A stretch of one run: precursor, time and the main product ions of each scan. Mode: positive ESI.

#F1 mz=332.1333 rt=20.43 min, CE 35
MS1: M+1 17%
152.022	73
170.109	83
314.140	999

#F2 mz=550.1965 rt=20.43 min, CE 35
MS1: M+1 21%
295.081	177
298.733	571
331.172	434
357.972	999
367.207	203
420.844	392
451.275	390
506.073	246
518.780	783
531.946	985
532.641	639

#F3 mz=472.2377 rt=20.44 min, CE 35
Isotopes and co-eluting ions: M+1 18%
174.067	73
238.066	49
264.173	999
275.082	48
276.245	44
294.113	46
294.985	374
339.789	118
426.139	116
453.177	50
454.143	108

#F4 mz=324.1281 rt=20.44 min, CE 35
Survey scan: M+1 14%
132.059	65
268.181	999

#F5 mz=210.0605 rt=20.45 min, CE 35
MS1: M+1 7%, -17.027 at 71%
175.005	65
192.877	999

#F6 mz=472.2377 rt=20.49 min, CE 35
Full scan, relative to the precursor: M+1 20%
174.167	137
258.875	114
264.130	999
294.930	317
454.205	72

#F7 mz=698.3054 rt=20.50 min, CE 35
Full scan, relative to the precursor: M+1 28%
245.067	311
369.099	164
376.385	283
429.144	190
433.471	427
517.264	193
607.305	769
617.907	999
639.101	324
649.979	137
654.491	384

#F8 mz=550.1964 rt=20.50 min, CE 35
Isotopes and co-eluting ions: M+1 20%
161.954	117
165.171	105
288.070	109
290.721	216
325.354	174
377.281	125
396.113	273
414.311	140
476.661	456
487.886	245
506.297	95
514.184	287
532.732	999

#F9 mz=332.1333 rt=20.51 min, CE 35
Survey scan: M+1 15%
152.039	73
170.110	83
314.179	999

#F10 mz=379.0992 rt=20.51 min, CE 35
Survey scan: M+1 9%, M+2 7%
129.087	155
187.811	55
201.167	49
233.039	138
234.023	49
245.041	72
247.113	999
264.967	47
272.265	50
288.015	63
289.004	82
305.332	374
316.128	82
317.211	55
323.231	48
331.070	266
343.052	161
359.975	517
361.167	874

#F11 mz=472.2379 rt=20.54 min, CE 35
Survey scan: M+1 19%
174.064	51
258.993	100
264.026	999
295.091	150
340.044	81
426.014	78

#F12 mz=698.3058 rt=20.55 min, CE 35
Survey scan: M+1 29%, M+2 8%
221.237	915
468.139	705
475.220	427
561.980	462
569.311	737
629.372	999
680.754	689

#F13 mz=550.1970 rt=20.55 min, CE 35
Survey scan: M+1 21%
288.875	117
346.264	374
358.326	244
371.177	207
402.171	298
416.998	397
425.912	360
445.141	999
461.338	334
486.292	959
514.026	280
532.047	952
532.876	189

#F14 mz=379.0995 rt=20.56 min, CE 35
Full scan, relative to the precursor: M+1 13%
129.013	72
247.183	999
249.122	94
250.085	62
264.780	58
289.264	44
305.255	263
321.074	57
331.201	51
334.376	103
349.044	103
350.998	154
360.327	135
361.169	470
368.010	65
369.390	147

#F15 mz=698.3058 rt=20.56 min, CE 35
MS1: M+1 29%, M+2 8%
276.798	452
393.225	932
429.029	800
464.270	867
469.398	519
506.914	620
536.425	999
551.315	592
553.236	669
637.675	756
681.620	759

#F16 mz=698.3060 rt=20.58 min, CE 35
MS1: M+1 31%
233.315	999
391.426	577
566.239	237
589.556	239

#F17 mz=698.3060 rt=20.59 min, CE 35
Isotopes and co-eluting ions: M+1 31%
221.269	999
634.651	618
681.167	728

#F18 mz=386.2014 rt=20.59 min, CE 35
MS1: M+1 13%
114.987	168
132.914	104
136.936	63
150.022	55
165.106	186
168.994	51
182.086	272
198.186	94
208.106	196
241.031	87
254.121	90
258.718	234
294.988	999
313.771	70
326.213	130
333.169	95
338.075	85
342.000	107
366.145	215
367.278	183
368.156	107
376.401	86

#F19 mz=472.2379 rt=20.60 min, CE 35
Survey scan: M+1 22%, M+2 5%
174.103	113
179.803	80
258.074	73
258.868	172
264.077	999
265.044	410
295.035	529
296.031	163
311.233	62
312.302	72
324.851	141
333.002	93
339.751	205
340.706	214
342.856	57
368.769	495
381.235	57
383.063	126
409.364	60
427.074	142
428.194	78
429.198	116

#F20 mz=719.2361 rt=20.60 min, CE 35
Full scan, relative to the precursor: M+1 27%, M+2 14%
342.702	480
527.365	999
634.473	750

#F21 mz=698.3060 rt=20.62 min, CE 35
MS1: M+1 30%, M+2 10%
435.715	976
525.246	235
567.099	331
595.235	999
681.341	189

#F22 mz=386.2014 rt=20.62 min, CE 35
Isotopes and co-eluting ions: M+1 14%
115.062	222
127.040	148
175.972	226
178.140	204
178.836	74
181.932	170
199.957	83
209.036	101
241.085	105
249.058	87
258.174	213
258.936	999
288.065	89
295.056	769
314.384	97
322.059	85
323.156	82
333.027	107
340.417	169
341.088	149
368.110	367
369.232	164

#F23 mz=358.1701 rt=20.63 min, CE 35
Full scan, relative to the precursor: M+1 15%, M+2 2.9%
114.923	57
208.877	159
209.885	134
295.147	957
296.049	999
312.777	61
314.334	41
340.422	343
341.080	388
341.790	702

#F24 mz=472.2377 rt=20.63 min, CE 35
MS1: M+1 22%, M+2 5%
175.024	45
258.798	109
264.021	999
264.955	223
295.105	364
296.100	41
340.293	60
343.659	51
368.358	155
426.984	74
455.189	47

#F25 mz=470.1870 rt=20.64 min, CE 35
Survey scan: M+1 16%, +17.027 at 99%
162.068	76
209.116	121
226.254	97
238.209	153
250.874	179
261.980	323
273.991	873
276.098	189
295.036	322
295.999	214
337.925	838
340.316	92
374.136	89
380.120	209
386.143	411
406.165	107
424.071	636
425.192	150
426.208	94
434.093	341
441.979	136
451.982	999

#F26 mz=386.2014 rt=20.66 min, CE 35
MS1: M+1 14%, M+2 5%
114.867	180
163.032	63
177.942	186
182.083	385
204.904	60
209.018	160
241.195	73
254.127	85
255.091	89
258.742	217
277.177	134
283.235	74
294.930	999
310.215	104
314.670	69
317.160	60
340.318	93
341.906	73
345.144	115
351.242	77
368.204	382
377.128	86

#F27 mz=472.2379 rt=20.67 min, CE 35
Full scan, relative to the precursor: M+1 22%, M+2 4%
174.108	201
175.129	194
258.911	109
259.798	152
264.053	999
265.191	628
274.056	62
295.041	250
302.916	72
311.247	69
325.291	94
338.265	62
369.220	287
383.238	47
395.236	100
401.144	51
427.108	150
449.292	102
454.764	252

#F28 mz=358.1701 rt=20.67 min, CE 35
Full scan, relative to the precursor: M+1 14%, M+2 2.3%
114.947	92
115.992	56
179.104	59
209.086	67
210.115	45
258.755	258
259.768	470
294.006	112
295.021	902
296.018	999
313.095	50
315.049	53
340.388	202
341.083	359
341.879	556

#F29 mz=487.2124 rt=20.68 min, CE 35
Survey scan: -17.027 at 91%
147.134	999
279.295	47
294.966	70
309.191	58
335.980	42
397.179	84
423.299	67
450.740	98
451.415	69
469.397	239

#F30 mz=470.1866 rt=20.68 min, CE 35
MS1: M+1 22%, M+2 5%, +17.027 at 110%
156.098	323
182.056	148
218.878	112
251.956	158
259.016	349
259.950	113
262.016	999
271.228	104
273.963	679
295.111	365
308.184	249
322.228	134
338.130	937
341.282	229
362.190	132
404.282	135
416.136	128
423.827	468
424.449	428
434.162	185
451.837	459
452.480	703

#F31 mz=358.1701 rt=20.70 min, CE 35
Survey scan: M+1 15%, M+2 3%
114.940	77
208.932	123
258.192	94
258.977	287
294.114	119
294.932	999
339.744	52
340.729	430

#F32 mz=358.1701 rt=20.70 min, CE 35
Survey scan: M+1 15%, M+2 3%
114.916	40
115.919	42
209.876	66
258.843	199
259.854	354
295.218	709
296.032	999
340.690	429
341.801	618

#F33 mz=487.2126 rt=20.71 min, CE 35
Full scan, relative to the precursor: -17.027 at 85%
146.062	70
146.981	999
260.256	51
295.108	85
341.347	57
373.254	53
382.195	85
383.188	117
397.119	121
413.344	118
423.161	152
469.172	280
470.165	75

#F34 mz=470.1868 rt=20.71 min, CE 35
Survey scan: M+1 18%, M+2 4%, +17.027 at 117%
203.159	206
219.147	190
247.897	200
251.174	153
252.143	165
261.738	369
288.977	176
292.213	235
314.041	85
320.016	249
322.074	159
323.045	109
337.652	224
338.345	398
341.098	82
355.328	354
357.366	126
378.210	214
424.100	907
425.385	235
434.208	305
452.236	999

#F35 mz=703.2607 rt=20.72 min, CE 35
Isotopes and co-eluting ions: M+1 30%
233.755	293
363.300	999
494.976	125
512.928	181
555.382	125
568.630	103
610.842	365

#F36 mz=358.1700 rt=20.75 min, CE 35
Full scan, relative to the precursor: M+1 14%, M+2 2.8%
114.984	70
208.785	144
257.784	52
258.742	336
294.213	226
295.011	999
340.223	177
340.927	397

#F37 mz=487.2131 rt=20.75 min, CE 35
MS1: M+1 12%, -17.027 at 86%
145.904	132
147.102	999
260.066	237
299.163	51
339.231	41
354.437	49
357.036	160
358.212	167
364.885	99
382.237	84
384.851	45
396.257	48
397.146	111
398.796	60
400.943	50
411.465	73
424.905	52
468.262	60
469.031	267
469.990	94

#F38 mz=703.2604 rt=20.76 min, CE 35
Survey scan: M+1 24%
363.271	999
522.953	755
532.325	160
550.101	320
553.293	170
594.192	86
613.208	306
636.736	421
683.266	118
685.233	306

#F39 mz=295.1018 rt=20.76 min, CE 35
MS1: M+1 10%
97.043	292
115.002	907
127.069	40
132.992	455
145.028	437
161.063	70
163.077	58
169.118	96
175.016	182
190.103	82
205.043	324
217.019	96
223.037	55
228.247	230
241.141	390
249.118	160
250.124	71
259.091	999
271.086	136
277.115	869
286.043	43

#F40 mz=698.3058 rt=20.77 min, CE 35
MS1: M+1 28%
360.213	458
530.230	999
609.465	45

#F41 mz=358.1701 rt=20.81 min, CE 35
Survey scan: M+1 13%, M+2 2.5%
115.023	62
208.794	114
258.823	347
294.863	999
340.763	413

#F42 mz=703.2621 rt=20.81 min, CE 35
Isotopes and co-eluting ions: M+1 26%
362.238	101
363.195	999
495.190	155
531.870	701
532.707	699
568.041	208
669.043	48
670.601	60
686.336	350

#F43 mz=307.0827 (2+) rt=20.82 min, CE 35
130.041	820
242.565	218
243.180	48
269.607	337
275.638	488
298.558	898
299.186	108
355.123	999
356.194	62
381.071	67
409.169	125
484.194	630
485.260	54
538.300	185

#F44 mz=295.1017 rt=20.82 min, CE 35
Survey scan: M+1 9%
96.984	268
114.900	843
127.009	69
132.829	414
138.855	47
145.040	614
162.971	56
169.082	117
175.099	169
190.071	86
204.941	264
205.824	58
211.164	45
217.017	65
222.906	65
228.186	93
241.028	413
250.292	89
258.960	999
277.059	922

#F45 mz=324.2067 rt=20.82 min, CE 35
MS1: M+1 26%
268.172	999

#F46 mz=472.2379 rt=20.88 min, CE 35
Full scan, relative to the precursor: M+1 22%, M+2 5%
241.188	50
258.173	56
258.807	148
264.102	999
294.874	282
339.689	77
367.381	92
368.176	167
395.257	43
425.084	120
426.183	44
453.546	62
454.283	47

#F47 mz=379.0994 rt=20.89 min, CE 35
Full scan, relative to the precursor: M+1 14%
112.086	59
129.123	131
180.816	45
237.199	55
241.304	51
247.034	999
250.298	241
264.770	105
282.870	45
305.258	570
313.956	270
316.125	48
319.153	110
321.052	64
332.043	63
334.273	141
341.855	76
351.068	71
356.997	92
361.249	611
364.844	60

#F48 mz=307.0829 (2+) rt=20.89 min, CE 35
129.959	831
242.668	355
269.618	329
275.635	514
298.616	868
299.239	60
355.120	999
356.123	65
381.110	66
409.204	137
484.205	632
485.286	58
538.278	202

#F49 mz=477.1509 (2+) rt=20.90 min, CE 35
307.137	999
613.351	97

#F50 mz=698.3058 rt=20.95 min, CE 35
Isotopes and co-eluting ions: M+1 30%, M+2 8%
283.969	999
494.272	74
566.951	149
651.726	361
680.525	318

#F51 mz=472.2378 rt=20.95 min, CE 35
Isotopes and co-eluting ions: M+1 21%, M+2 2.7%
264.061	999
294.077	46
295.070	138
340.026	142
360.322	50
367.926	161
395.106	69
426.086	46

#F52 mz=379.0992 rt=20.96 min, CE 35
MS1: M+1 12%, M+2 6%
147.103	57
213.240	87
216.171	67
247.143	999
248.963	90
249.966	70
275.118	161
276.915	102
288.952	57
305.164	232
313.978	82
316.272	119
319.194	136
321.130	117
331.049	225
332.985	170
334.735	140
343.265	58
349.072	143
360.232	230
361.211	335
369.102	253

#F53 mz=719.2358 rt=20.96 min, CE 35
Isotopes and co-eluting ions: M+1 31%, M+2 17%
379.337	282
409.679	999
423.410	528
587.195	622
590.204	590
674.164	313

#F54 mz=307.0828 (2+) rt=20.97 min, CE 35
129.957	893
242.666	315
269.632	330
275.632	430
298.610	907
355.161	999
356.255	68
381.207	52
409.255	132
484.193	614
485.277	63
538.217	162

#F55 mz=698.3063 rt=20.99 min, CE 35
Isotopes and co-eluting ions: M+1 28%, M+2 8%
340.083	681
369.247	999
397.201	454
594.890	839
608.039	524
614.958	207
651.791	390
652.694	637
680.131	703

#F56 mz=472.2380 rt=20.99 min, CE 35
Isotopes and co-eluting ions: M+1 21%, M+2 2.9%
174.063	124
264.134	999
294.922	372
339.144	87
339.939	126
368.064	401
426.260	58
453.336	74

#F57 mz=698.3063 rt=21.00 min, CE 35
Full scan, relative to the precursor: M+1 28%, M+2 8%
425.219	394
495.047	290
528.410	999
594.988	395
655.117	211

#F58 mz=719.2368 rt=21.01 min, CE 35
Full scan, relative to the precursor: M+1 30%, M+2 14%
378.998	755
396.400	253
410.116	405
467.057	179
510.743	349
532.358	294
541.404	999
544.227	654
597.203	311
598.672	579
683.148	706

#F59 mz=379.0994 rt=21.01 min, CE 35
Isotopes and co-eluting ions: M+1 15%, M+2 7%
128.915	68
205.251	69
230.917	59
247.082	999
250.906	52
264.078	56
264.863	257
266.243	64
289.165	62
305.177	273
307.117	117
313.823	71
330.903	74
333.185	119
334.302	200
335.180	65
337.411	61
343.272	40
360.706	189
361.346	291
369.451	73
372.764	142

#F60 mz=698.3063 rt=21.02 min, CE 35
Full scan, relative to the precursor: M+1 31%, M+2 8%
433.812	700
522.086	197
551.170	632
563.934	699
610.336	999
680.541	333

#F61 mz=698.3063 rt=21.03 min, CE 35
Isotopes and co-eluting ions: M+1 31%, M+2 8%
379.299	98
476.413	238
543.473	205
570.373	215
647.376	999
654.185	149
682.053	215

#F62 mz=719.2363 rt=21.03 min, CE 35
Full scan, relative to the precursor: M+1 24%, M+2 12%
379.291	999
395.060	331
527.253	924
554.419	943
587.450	534

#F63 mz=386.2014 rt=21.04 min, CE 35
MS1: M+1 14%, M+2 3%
145.091	53
178.068	492
182.139	89
211.031	53
231.873	111
257.155	105
258.071	102
258.953	728
273.715	46
293.979	238
295.015	999
315.365	91
322.177	93
323.943	111
328.358	83
340.119	315
342.692	256
345.803	541
356.103	132
366.192	251
369.207	138
380.858	187

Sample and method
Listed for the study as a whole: Petroselinum crispum, blank sample
Mass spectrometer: LTQ-FT (Thermo Fisher Scientific)
Sample: organism: Petroselinum crispum; cultivar: Paramount; treatment: cultivation shelf grown; tissue: root
Study: LC-MS analysis of parsley
